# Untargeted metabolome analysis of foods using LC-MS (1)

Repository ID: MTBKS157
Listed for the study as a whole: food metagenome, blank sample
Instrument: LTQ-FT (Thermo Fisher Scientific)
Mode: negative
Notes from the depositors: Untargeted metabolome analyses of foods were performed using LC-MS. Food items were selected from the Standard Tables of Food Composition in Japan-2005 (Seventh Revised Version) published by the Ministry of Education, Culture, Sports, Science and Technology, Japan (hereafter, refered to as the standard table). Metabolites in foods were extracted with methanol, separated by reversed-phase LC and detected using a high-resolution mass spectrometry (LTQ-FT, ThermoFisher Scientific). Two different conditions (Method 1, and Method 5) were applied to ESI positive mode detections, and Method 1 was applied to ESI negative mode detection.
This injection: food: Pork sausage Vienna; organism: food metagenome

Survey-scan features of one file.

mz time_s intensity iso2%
690.562 6130 3.9e3 -
577.282 6130 3.9e3 -
407.283 6132 9.8e3 -
593.442 6132 9.5e3 -
973.830 6132 4.7e3 -
353.216 6132 4.6e3 -
311.169 6132 4.5e3 -
613.825 6132 3.5e3 -
271.228 6132 2.8e3 -
386.274 6135 1.9e4 -
701.558 6135 1.5e4 -
339.236 6135 1.1e4 -
747.527 6135 7.8e3 -
866.458 6135 7.3e3 -
734.393 6135 6.2e3 -
795.528 6135 5.2e3 -
701.521 6135 5.1e3 -
751.558 6135 5.0e3 -
389.273 6135 5.0e3 -
804.506 6135 3.7e3 -
683.511 6135 3.4e3 -
736.390 6135 3.3e3 -
747.545 6135 3.2e3 -
766.524 6135 3.0e3 -
387.254 6137 3.1e4 -
519.336 6137 2.5e4 -
733.547 6137 2.0e4 -
655.552 6137 1.4e4 -
463.274 6137 1.3e4 -
465.305 6137 1.3e4 -
405.286 6137 1.1e4 -
597.314 6137 1.0e4 -
583.353 6137 9.5e3 -
713.333 6137 6.2e3 -
669.532 6137 6.0e3 -
734.533 6137 5.2e3 -
403.252 6137 5.0e3 -
613.814 6137 4.7e3 -
593.312 6137 4.2e3 -
455.242 6137 4.2e3 -
459.370 6137 4.1e3 -
720.571 6137 4.1e3 -
765.538 6137 4.0e3 -
733.511 6137 3.9e3 -
688.546 6137 3.8e3 -
537.347 6137 3.6e3 -
779.498 6137 3.6e3 -
424.954 6137 3.2e3 -
527.290 6137 2.9e3 -
761.507 6137 2.6e3 -
399.269 6139 1.9e4 -
467.232 6139 1.7e4 14
505.375 6139 1.4e4 -
1127.652 6139 8.4e3 -
715.537 6139 5.5e3 -
497.396 6139 5.1e3 -
727.349 6139 4.6e3 -
690.539 6139 4.6e3 -
643.319 6139 3.7e3 -
789.187 6139 3.1e3 -
344.268 6139 3.1e3 -
533.389 6139 2.8e3 -
394.601 6139 2.8e3 -
408.287 6139 2.7e3 -
607.458 6139 2.7e3 -
780.521 6139 2.6e3 -
279.233 6142 1.0e4 -
779.535 6142 7.1e3 -
1099.273 6142 6.6e3 66
701.540 6142 6.2e3 -
609.529 6142 6.2e3 -
765.520 6142 6.0e3 -
357.247 6142 5.6e3 -
325.239 6142 5.0e3 -
1354.019 6142 4.4e3 -
1348.943 6142 4.4e3 -
541.251 6142 4.2e3 -
566.346 6142 3.8e3 -
480.174 6142 3.5e3 -
477.326 6142 3.5e3 -
365.281 6142 3.4e3 -
749.430 6142 2.8e3 -
605.241 6144 2.7e4 -
513.238 6144 1.5e4 -
343.267 6144 1.4e4 -
565.342 6144 1.3e4 -
402.269 6144 1.1e4 -
465.253 6144 5.8e3 -
457.317 6144 4.6e3 -
466.167 6144 4.4e3 -
687.505 6144 4.1e3 -
464.276 6144 3.6e3 -
435.261 6144 3.5e3 -
466.308 6144 3.4e3 -
675.524 6144 3.3e3 -
641.573 6144 3.1e3 -
375.294 6144 2.9e3 -
454.274 6146 3.2e4 8
447.297 6146 8.3e3 -
453.265 6146 6.1e3 -
389.255 6146 5.9e3 -
285.244 6146 5.8e3 -
1038.741 6146 5.7e3 -
655.516 6146 5.0e3 -
779.518 6146 4.8e3 -
297.153 6146 4.5e3 -
449.313 6146 4.5e3 -
748.531 6146 4.4e3 -
690.515 6146 4.4e3 -
613.796 6146 4.3e3 -
552.416 6146 3.3e3 -
1102.271 6146 3.2e3 -
715.609 6146 3.0e3 -
715.501 6146 2.9e3 -
450.226 6146 2.9e3 -
424.938 6146 2.8e3 -
465.271 6146 2.6e3 -
765.556 6148 1.3e4 -
407.284 6148 1.2e4 -
733.530 6148 1.2e4 -
719.568 6148 1.0e4 -
687.542 6148 7.9e3 -
520.341 6148 6.3e3 -
429.301 6148 6.2e3 -
451.292 6148 5.9e3 -
807.156 6148 5.8e3 -
747.508 6148 5.3e3 -
752.563 6148 4.7e3 -
325.257 6148 4.4e3 -
394.585 6148 3.0e3 -
703.536 6148 2.9e3 -
464.278 6148 2.9e3 -
410.266 6148 2.7e3 -
481.302 6148 2.6e3 -
467.328 6148 2.6e3 -
1039.486 6151 4.6e3 -
398.273 6151 3.7e3 -
389.237 6151 3.5e3 -
394.596 6151 3.3e3 -
424.947 6151 3.2e3 -
552.431 6151 3.1e3 -
789.176 6151 2.9e3 -
593.355 6151 2.8e3 -
521.334 6151 2.6e3 -
707.532 6153 3.1e4 -
489.312 6153 2.4e4 -
329.249 6153 2.1e4 -
661.545 6153 1.2e4 -
413.270 6153 1.0e4 -
737.522 6153 9.5e3 -
691.534 6153 7.5e3 -
799.124 6153 6.6e3 -
797.127 6153 5.7e3 -
973.831 6153 4.9e3 -
941.841 6153 4.7e3 -
1110.832 6153 3.4e3 -
517.308 6153 3.2e3 -
424.952 6153 3.2e3 -
463.343 6153 2.8e3 -
269.212 6153 2.6e3 -
351.254 6155 2.9e4 -
866.457 6155 9.1e3 -
713.540 6155 6.5e3 -
367.247 6155 5.5e3 -
445.333 6155 5.2e3 -
863.438 6155 3.6e3 -
369.280 6155 3.5e3 -
394.604 6155 2.6e3 -
397.255 6158 1.9e4 -
1034.677 6158 1.7e4 18
759.527 6158 1.1e4 -
446.243 6158 5.5e3 -
710.543 6158 3.2e3 -
399.252 6160 8.0e3 -
1089.245 6160 5.0e3 -
561.251 6160 3.8e3 -
431.242 6160 3.4e3 -
446.328 6163 1.1e4 -
1090.245 6163 6.8e3 79
820.562 6163 6.3e3 -
533.336 6163 2.8e3 -
397.255 6165 2.4e4 -
411.234 6165 7.7e3 32
1105.475 6165 6.0e3 35
439.284 6168 6.8e3 -
461.235 6168 2.9e3 -
360.268 6168 2.8e3 -
473.253 6168 2.6e3 -
429.245 6170 9.6e3 -
425.285 6170 5.8e3 -
445.221 6170 2.7e3 -
398.258 6173 4.9e3 -
505.206 6173 2.9e3 -
443.224 6175 7.0e3 -
291.197 6175 4.4e3 -
641.440 6178 1.6e4 -
446.243 6178 6.5e3 -
497.344 6178 5.5e3 -
633.291 6178 5.1e3 -
445.333 6178 3.9e3 -
